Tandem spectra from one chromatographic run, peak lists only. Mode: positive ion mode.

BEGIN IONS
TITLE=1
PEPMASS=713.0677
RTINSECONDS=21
338.0300 999
340.0269 835
446.0266 573
499.0264 376
444.0295 338
336.0326 294
448.0232 243
501.0230 232
285.0294 212
393.0261 204
END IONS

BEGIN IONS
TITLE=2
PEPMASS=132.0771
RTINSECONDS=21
90.0505 999
86.0918 864
69.0673 262
114.0582 140
56.0471 98
END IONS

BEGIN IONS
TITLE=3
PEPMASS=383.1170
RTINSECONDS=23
136.9397 999
300.9460 821
218.9425 579
284.9713 464
202.9685 315
120.9664 91
268.9970 55
186.9937 39
END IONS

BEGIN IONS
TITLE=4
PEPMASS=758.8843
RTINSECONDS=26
578.9013 999
758.8795 894
316.9196 864
480.9266 743
496.8993 525
300.9441 476
218.9413 427
676.8760 410
398.9223 311
234.9162 299
END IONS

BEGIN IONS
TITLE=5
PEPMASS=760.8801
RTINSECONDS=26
578.9050 999
758.8845 867
316.9199 857
300.9453 519
480.9217 453
496.8963 427
562.9289 326
218.9423 270
660.9052 269
398.9242 266
END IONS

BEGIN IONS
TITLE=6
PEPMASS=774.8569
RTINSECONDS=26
316.9178 999
594.8778 814
774.8591 666
578.9005 659
496.8972 627
480.9240 616
760.8782 478
300.9461 439
758.8843 422
218.9420 395
END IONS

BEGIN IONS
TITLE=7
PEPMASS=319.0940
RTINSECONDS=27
319.0934 999
138.9375 144
303.1159 141
136.9398 75
220.9393 41
218.9420 31
94.9281 22
160.8983 17
258.9315 13
176.8744 12
END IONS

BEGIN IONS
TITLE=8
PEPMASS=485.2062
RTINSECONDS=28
485.2043 999
431.2756 935
445.2328 404
355.2675 66
432.2755 44
449.2953 37
445.1717 37
431.2391 36
258.0661 34
431.2066 28
END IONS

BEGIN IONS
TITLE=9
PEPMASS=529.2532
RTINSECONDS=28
469.2310 999
485.2065 331
529.2541 124
431.2737 92
445.2358 84
485.1473 42
485.3328 41
485.2710 37
467.2030 26
END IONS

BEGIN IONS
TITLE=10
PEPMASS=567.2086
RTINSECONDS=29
469.2309 999
567.2094 494
485.2085 446
487.1978 251
529.1909 151
529.2546 148
507.2591 134
463.0967 122
465.2518 113
547.2189 67
END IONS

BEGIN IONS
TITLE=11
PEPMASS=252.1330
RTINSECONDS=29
252.1343 999
235.1620 163
101.0632 127
150.0278 46
119.0836 31
168.1121 12
END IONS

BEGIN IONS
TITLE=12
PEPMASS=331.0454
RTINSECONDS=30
312.1934 999
331.0432 673
305.0625 294
266.1517 182
287.0529 168
243.0645 168
269.0427 92
225.0524 80
166.9496 54
56.9665 46
END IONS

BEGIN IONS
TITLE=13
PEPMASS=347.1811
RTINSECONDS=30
347.1803 999
302.0297 570
303.0327 283
331.2072 188
331.1533 102
331.0440 91
293.1909 86
331.0675 85
329.2117 74
276.0471 73
END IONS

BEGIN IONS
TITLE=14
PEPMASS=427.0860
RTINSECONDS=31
356.2666 999
374.2767 513
355.2621 188
373.2722 87
392.2872 65
338.2550 42
387.1813 37
320.2440 30
246.1566 21
END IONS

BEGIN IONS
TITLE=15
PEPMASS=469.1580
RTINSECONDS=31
453.1683 999
469.1598 669
393.0836 213
355.2625 149
449.1493 134
373.2741 133
337.0244 95
466.2661 68
466.1868 36
391.2904 28
END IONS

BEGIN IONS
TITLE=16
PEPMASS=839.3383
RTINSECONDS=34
453.1666 999
425.1353 242
839.3394 114
END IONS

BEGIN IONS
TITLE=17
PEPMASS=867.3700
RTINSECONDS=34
453.1649 999
454.5524 304
867.3666 185
454.7207 166
454.8796 138
454.0571 99
454.4091 92
455.0560 83
454.3791 82
454.2431 73
END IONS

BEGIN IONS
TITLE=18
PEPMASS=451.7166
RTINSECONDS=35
228.1941 999
175.1462 787
193.1572 478
211.1666 338
211.1845 143
149.1357 72
END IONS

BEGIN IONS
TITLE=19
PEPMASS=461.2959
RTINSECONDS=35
416.2143 999
119.0850 585
120.0884 327
135.0796 187
136.0832 92
415.2102 83
282.1400 76
281.1361 59
147.0633 28
129.0537 28
END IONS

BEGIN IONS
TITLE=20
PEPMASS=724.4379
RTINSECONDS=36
437.1924 999
502.3142 547
724.4363 135
310.2347 69
453.1658 51
454.1722 47
415.2130 23
END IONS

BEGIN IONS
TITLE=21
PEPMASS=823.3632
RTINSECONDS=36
437.1926 999
823.3657 133
409.1602 106
453.1676 73
724.4387 49
502.3205 26
454.1670 21
END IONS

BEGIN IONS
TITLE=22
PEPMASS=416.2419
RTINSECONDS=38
119.0859 999
120.0891 589
135.0800 77
136.0832 40
357.2780 29
282.1419 22
END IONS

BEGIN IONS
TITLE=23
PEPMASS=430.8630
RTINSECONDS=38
417.2187 999
416.2158 369
133.0639 313
297.1337 164
119.0843 148
415.2092 89
135.0795 81
417.2629 60
120.0912 55
281.1401 33
END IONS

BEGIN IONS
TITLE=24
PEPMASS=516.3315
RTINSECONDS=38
456.1683 999
102.1274 535
516.3295 512
455.1642 120
101.1081 27
END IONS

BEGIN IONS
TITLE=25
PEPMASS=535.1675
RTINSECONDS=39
453.1663 999
516.3292 241
456.1687 193
535.1653 86
437.1926 43
455.1704 28
451.7273 23
END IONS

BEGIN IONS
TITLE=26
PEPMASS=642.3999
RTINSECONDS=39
453.1667 999
415.2104 440
119.0850 250
535.1689 244
535.3553 208
456.1721 198
437.1953 173
516.3357 162
135.0793 154
228.1942 113
END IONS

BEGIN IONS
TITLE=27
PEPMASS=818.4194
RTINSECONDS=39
415.2109 999
432.2370 519
818.4183 276
387.1873 221
119.0852 180
453.1636 84
404.2081 66
281.1375 62
135.0791 43
END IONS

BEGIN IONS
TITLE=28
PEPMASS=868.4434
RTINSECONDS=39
453.1665 999
454.1707 955
455.0598 41
452.7217 24
END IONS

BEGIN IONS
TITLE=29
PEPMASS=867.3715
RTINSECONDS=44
453.1658 999
867.3690 211
454.5562 116
454.2439 46
454.0576 34
454.7220 31
454.3817 28
451.7219 28
454.8806 27
454.4107 21
END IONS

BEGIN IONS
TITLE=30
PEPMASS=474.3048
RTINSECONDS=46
437.1933 999
119.0849 193
59.0621 185
415.2113 172
429.2268 70
457.2211 62
88.1125 42
135.0798 41
60.0821 29
303.1200 24
END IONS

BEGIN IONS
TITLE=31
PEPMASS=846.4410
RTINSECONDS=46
415.2106 999
432.2377 268
846.4417 131
119.0856 86
281.1381 64
135.0800 25
END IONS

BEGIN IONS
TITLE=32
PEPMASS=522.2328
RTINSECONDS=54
449.1485 999
393.0854 351
337.0228 117
522.2371 109
415.2098 64
260.9919 42
505.2162 20
END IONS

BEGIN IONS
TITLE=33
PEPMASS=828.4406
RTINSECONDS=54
414.2256 999
449.1472 911
397.1999 786
393.0845 438
415.2101 411
828.4345 249
432.2363 197
119.0849 185
460.2683 185
263.1274 163
END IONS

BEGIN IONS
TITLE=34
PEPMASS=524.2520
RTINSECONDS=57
451.1649 999
395.1013 227
524.2597 149
331.1314 114
387.1929 67
433.1554 63
377.0905 59
484.3086 59
507.2288 53
339.0378 20
END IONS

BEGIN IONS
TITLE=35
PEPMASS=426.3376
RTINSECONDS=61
407.1799 999
426.3372 350
407.1414 248
355.2628 209
409.3147 158
409.2748 109
373.2718 106
407.2749 79
88.1123 54
283.1784 40
END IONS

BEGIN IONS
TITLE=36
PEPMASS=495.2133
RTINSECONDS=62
495.2130 999
184.0728 215
478.2306 85
185.0758 71
433.1788 57
435.1568 56
437.1922 34
477.3162 29
435.1739 13
461.2252 12
END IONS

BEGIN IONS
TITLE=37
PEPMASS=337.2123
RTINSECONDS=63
321.2406 999
337.2132 982
133.0633 147
187.1125 91
159.1161 45
157.0986 29
295.1620 28
277.1043 26
169.1118 25
160.1174 23
END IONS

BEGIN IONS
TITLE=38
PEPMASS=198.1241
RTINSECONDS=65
198.1263 999
182.0961 605
167.0721 233
168.0808 211
142.0624 83
180.0822 54
114.0357 53
130.0621 42
114.0289 38
181.0877 33
END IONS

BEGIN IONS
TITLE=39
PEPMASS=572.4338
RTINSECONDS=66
568.3387 999
184.0727 911
572.4366 265
555.4092 52
550.3328 36
415.2525 36
124.9992 27
END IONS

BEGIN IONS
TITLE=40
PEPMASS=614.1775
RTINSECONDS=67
614.1831 999
568.3387 660
572.4385 345
555.1636 129
555.4159 100
184.0728 92
597.1613 43
550.3291 37
572.3398 31
537.4174 24
END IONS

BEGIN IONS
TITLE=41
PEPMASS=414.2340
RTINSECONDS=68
397.2002 999
263.1266 439
135.0798 184
119.0850 183
207.1005 163
133.0635 129
414.2377 64
391.1848 47
199.1112 37
171.1156 35
END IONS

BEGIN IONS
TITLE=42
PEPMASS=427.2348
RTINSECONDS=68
397.1996 999
263.1266 380
207.1000 107
427.2307 84
135.0801 80
133.0626 55
59.0629 48
414.2610 34
247.1288 34
199.1124 28
END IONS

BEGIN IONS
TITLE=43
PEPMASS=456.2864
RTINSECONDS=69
397.2015 999
456.2863 850
263.1261 487
442.2606 344
442.3471 284
156.1373 252
59.0623 177
425.3186 81
207.0998 60
135.0805 46
END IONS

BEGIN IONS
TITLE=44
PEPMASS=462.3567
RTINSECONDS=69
460.2657 999
415.2113 822
419.1838 255
462.3539 131
397.2017 118
456.2717 111
223.1685 103
135.0798 98
445.3294 96
119.0850 94
END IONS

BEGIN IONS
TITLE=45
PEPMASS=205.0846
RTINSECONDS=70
149.0235 999
191.0667 378
181.9723 123
118.0824 66
181.0368 41
END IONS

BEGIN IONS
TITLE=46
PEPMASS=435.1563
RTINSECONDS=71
397.1995 999
435.1543 410
207.1003 240
263.1270 237
135.0801 190
133.0654 78
199.1125 56
157.0996 53
145.1006 32
156.0907 25
END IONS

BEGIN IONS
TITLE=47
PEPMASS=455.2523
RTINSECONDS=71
397.2008 999
435.1544 874
59.0621 823
455.2543 447
263.1264 171
207.1017 105
435.2822 42
135.0813 23
263.1448 22
END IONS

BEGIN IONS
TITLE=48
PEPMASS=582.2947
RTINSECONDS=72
582.2940 999
566.3205 375
507.2468 259
523.2195 216
383.2542 25
162.9547 21
146.9807 15
104.1072 14
542.3171 12
361.2727 12
END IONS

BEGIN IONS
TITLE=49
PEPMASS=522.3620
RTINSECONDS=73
184.0727 999
185.0758 412
482.3222 326
186.0773 266
448.3396 199
504.3326 85
124.9994 54
104.1087 27
464.3121 25
86.0969 22
END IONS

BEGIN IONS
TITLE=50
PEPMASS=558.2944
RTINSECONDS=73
558.2939 999
546.3439 906
184.0729 237
499.2209 185
185.0768 107
528.3353 80
186.0777 62
162.9556 40
522.3491 22
125.0003 20
END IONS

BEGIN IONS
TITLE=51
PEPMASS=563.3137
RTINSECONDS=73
558.2918 999
546.3450 335
499.2206 233
104.1084 40
563.3088 35
528.3369 34
343.1909 22
END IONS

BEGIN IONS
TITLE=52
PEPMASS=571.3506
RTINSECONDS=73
571.3455 999
558.2919 185
184.0722 124
186.0781 65
499.2180 55
553.3342 53
546.3518 53
185.0768 44
563.3445 42
343.1979 22
END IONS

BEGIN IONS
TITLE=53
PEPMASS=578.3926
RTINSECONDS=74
520.3367 999
571.3457 448
184.0727 382
578.3879 135
566.3240 76
558.2930 56
553.3286 45
502.3269 31
451.1615 31
185.0757 30
END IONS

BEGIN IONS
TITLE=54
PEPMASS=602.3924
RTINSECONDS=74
544.3381 999
184.0724 211
520.3359 131
602.3877 119
526.3263 38
571.3495 22
END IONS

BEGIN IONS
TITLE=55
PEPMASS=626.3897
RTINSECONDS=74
568.3364 999
544.3371 726
184.0725 267
626.3885 105
526.3304 51
602.3918 40
550.3265 39
520.3437 33
104.1070 29
END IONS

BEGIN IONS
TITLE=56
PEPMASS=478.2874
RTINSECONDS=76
337.2727 999
424.3398 988
434.2582 45
END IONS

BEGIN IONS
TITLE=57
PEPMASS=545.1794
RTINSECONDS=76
184.0729 999
527.3315 359
185.0757 256
104.1076 150
124.9992 55
543.5986 41
105.1105 35
86.0972 32
526.3270 21
END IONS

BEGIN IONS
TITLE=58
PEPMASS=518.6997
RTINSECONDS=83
184.0720 999
496.3376 797
459.2469 446
313.2716 201
146.9804 157
478.3271 54
124.9987 44
END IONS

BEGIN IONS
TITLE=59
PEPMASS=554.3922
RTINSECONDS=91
496.3391 999
184.0726 305
534.2933 165
554.3908 88
478.3281 49
475.2209 41
END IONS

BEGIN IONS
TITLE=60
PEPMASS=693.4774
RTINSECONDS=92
693.4739 999
592.3340 419
533.2615 220
409.2749 17
END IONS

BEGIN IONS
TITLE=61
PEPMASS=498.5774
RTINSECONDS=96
184.0733 999
480.3350 524
185.0762 438
186.0777 331
104.1074 237
105.1106 87
124.9992 63
86.0975 48
315.2785 47
496.7511 39
END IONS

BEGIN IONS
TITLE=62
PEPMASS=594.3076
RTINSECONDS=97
594.3062 999
577.3692 899
556.4421 124
478.2593 58
534.2825 53
371.2271 47
104.1069 45
449.1963 31
475.2161 24
END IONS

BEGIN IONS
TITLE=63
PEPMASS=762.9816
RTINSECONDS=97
649.4467 999
762.9783 320
594.3072 250
104.1063 117
577.3677 103
478.3305 89
496.3351 69
534.2867 61
515.3124 34
478.2549 30
END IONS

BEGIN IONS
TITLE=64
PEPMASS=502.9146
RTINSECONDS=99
473.3438 999
443.2735 75
444.2757 48
END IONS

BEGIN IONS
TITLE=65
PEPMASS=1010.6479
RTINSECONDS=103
1010.6458 999
528.3186 266
991.6684 39
528.8234 26
534.2925 25
762.9774 24
496.3366 23
926.5165 20
510.3525 17
518.3197 17
END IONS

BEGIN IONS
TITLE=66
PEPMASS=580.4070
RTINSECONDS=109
522.3545 999
560.3111 170
184.0725 120
580.4061 87
504.3439 52
501.2374 44
485.2625 23
END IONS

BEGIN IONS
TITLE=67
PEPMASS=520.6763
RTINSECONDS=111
184.0727 999
461.2541 602
502.3287 246
104.1076 173
475.2171 143
460.2516 132
401.1970 65
124.9998 59
504.3447 56
337.2705 36
END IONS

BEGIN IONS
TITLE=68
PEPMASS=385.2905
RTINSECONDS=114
385.2925 999
325.2115 358
337.2047 338
319.1955 56
379.2543 48
355.2144 21
351.2274 15
368.2780 10
377.2354 10
379.2150 9
END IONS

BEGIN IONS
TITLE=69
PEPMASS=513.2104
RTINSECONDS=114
457.1518 999
513.2148 334
385.2925 136
325.2113 44
END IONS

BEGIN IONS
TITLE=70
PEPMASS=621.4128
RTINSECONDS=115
621.4192 999
614.4832 675
415.2539 278
341.1858 59
133.0855 44
177.1126 37
597.4527 32
184.0720 20
327.1997 19
371.2289 14
END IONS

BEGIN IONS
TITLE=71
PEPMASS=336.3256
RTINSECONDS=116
151.0957 999
319.2889 542
336.3234 454
89.0605 171
298.2740 119
301.2879 84
133.0858 74
169.1582 41
END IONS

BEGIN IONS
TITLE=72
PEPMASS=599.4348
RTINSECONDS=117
473.2631 999
532.3369 489
327.2893 128
337.2052 92
599.4345 59
532.3876 42
146.9814 40
429.2380 26
319.1946 24
512.3607 24
END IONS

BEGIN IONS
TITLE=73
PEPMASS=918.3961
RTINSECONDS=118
918.3969 999
656.1675 623
510.3563 566
473.2641 229
532.3362 196
337.2038 134
599.4322 120
599.4880 117
599.3818 84
532.3790 42
END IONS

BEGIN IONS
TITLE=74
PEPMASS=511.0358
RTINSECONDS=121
184.0734 999
493.3481 315
104.1076 191
185.0759 187
492.3430 77
124.9999 59
105.1104 38
86.0970 35
328.2925 33
258.1095 23
END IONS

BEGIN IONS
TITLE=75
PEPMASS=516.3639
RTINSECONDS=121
511.3585 999
184.0733 681
516.3631 581
493.3456 231
457.2893 230
185.0765 167
510.3560 143
124.9989 49
327.2880 41
328.2914 38
END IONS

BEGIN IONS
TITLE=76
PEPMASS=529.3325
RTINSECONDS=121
516.3627 999
457.2899 659
511.3557 590
492.3471 235
104.1074 198
327.2894 149
493.3462 123
413.2650 103
329.2068 99
510.3557 90
END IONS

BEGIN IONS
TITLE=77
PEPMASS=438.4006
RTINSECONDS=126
239.1495 999
421.3531 396
133.0859 232
89.0606 128
177.1117 63
195.1222 29
151.0961 24
END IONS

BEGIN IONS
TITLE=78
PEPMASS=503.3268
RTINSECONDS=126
239.1484 999
438.3779 847
421.3524 582
133.0868 113
447.1904 64
195.1226 54
177.1124 52
313.1192 50
501.7286 35
266.2809 32
END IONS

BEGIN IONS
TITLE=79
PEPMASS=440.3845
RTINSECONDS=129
433.1527 999
440.3833 398
377.0915 263
423.3588 197
241.1542 182
240.1519 178
321.0299 163
239.1484 144
244.9957 80
223.0510 77
END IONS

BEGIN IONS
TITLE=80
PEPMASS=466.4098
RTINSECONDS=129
443.3339 999
459.3069 612
466.4080 576
239.1464 146
333.2463 73
459.1961 45
421.3575 43
431.3527 42
449.3619 37
413.3391 35
END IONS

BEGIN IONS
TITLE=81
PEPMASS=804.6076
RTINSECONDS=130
804.6020 999
618.3787 322
591.3558 105
510.3561 62
618.1830 42
133.0849 25
531.2706 19
787.5754 17
177.1116 17
618.4756 16
END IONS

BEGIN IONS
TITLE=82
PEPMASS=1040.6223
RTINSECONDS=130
510.3552 999
804.6006 573
553.2556 202
1040.6223 166
591.3561 65
618.3777 64
509.3794 33
492.3454 23
END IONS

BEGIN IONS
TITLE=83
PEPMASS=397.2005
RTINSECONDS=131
195.1208 999
377.3275 776
394.3529 372
119.0856 213
314.2074 157
332.2185 151
397.2001 135
133.0849 75
331.2164 60
177.1092 43
END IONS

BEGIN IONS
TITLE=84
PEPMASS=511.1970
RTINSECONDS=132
511.1994 999
455.1361 291
399.3073 81
184.0724 53
493.3486 22
185.0758 14
473.1475 13
104.1065 10
509.5631 6
END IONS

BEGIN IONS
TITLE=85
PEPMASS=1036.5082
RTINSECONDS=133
716.5512 999
531.2737 386
548.3001 213
503.3066 201
1036.5123 133
547.3563 65
569.2295 62
546.3514 49
548.3582 40
177.1121 27
END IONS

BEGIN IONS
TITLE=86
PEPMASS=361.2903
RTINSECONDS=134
355.2818 999
361.2907 639
331.2148 314
301.2105 189
313.2038 169
355.2276 34
263.2372 33
245.2287 33
345.2322 33
337.2704 27
END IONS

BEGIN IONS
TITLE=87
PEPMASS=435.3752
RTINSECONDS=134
331.2139 999
415.2812 960
313.2047 609
377.2644 436
435.3792 235
355.2528 129
373.2306 115
59.0618 108
345.2320 68
373.2568 54
END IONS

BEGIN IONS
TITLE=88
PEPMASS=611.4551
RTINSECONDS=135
341.3044 999
487.2801 931
546.3491 440
146.9813 305
551.4333 106
331.2150 70
313.2059 66
524.3680 55
285.2792 53
363.2845 34
END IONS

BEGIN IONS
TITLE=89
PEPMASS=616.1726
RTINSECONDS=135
616.1767 999
487.2801 109
557.1624 101
341.3049 98
546.3553 78
551.4346 69
331.2148 66
313.2047 48
524.3726 30
498.1496 14
END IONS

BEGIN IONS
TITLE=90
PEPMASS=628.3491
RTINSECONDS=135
415.2538 999
616.1769 703
546.3519 334
133.0853 260
628.3540 218
177.1114 153
557.1633 130
487.2788 113
611.4730 91
89.0600 87
END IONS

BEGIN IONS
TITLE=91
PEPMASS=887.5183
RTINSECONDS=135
672.5251 999
399.3076 265
459.2793 248
672.4210 78
489.3513 57
613.3497 57
133.0866 34
177.1120 34
628.4982 31
887.5236 28
END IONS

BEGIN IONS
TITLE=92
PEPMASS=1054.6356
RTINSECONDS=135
524.3695 999
1054.6378 181
672.5259 160
399.3070 128
184.0727 84
459.2801 34
546.3495 32
END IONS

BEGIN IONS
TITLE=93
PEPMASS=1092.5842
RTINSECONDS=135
524.3683 999
562.3252 795
1092.5909 224
1054.6437 172
1054.7495 116
184.0723 76
503.2532 60
672.5281 60
546.3517 58
399.3075 36
END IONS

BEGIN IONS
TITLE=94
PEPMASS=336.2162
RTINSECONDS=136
331.2170 999
313.2020 654
149.0232 155
84.0802 62
151.0936 21
END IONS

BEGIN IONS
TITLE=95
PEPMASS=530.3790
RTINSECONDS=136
530.3782 999
526.3771 404
471.3041 272
184.0727 150
341.3048 116
185.0756 61
274.2727 46
186.0775 43
347.3121 36
508.3670 31
END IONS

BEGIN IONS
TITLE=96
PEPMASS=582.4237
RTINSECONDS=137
524.3699 999
562.3260 817
184.0723 357
503.2520 198
582.4246 126
532.3357 53
506.3556 40
473.2616 26
532.2750 21
530.3757 20
END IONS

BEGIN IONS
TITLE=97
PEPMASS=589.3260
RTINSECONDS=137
589.3256 999
524.3692 296
59.0622 161
184.0726 111
562.3247 95
503.2500 23
582.4193 23
506.3595 16
531.2772 15
582.4538 7
END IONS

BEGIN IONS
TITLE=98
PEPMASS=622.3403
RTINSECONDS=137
589.4268 999
589.3257 599
622.3391 399
524.3704 105
562.3214 60
506.2939 40
503.2447 24
END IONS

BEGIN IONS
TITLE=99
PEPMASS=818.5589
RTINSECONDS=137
818.5569 999
622.3389 265
589.4273 264
589.3230 126
562.3181 98
506.2852 48
503.2396 38
524.3732 31
622.4281 23
477.2289 20
END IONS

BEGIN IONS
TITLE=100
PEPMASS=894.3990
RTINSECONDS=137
894.3974 999
818.5554 660
656.1674 654
589.4276 58
622.3372 51
638.1592 42
562.3126 38
594.1652 35
477.2281 29
589.3246 26
END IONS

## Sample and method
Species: Mus musculus
Study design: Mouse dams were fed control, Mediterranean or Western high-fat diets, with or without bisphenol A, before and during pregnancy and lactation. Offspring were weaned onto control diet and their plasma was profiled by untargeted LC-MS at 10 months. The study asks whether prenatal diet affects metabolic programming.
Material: plasma
Treatment: maternal Western high-fat diet, no BPA
Time: 10 months
Data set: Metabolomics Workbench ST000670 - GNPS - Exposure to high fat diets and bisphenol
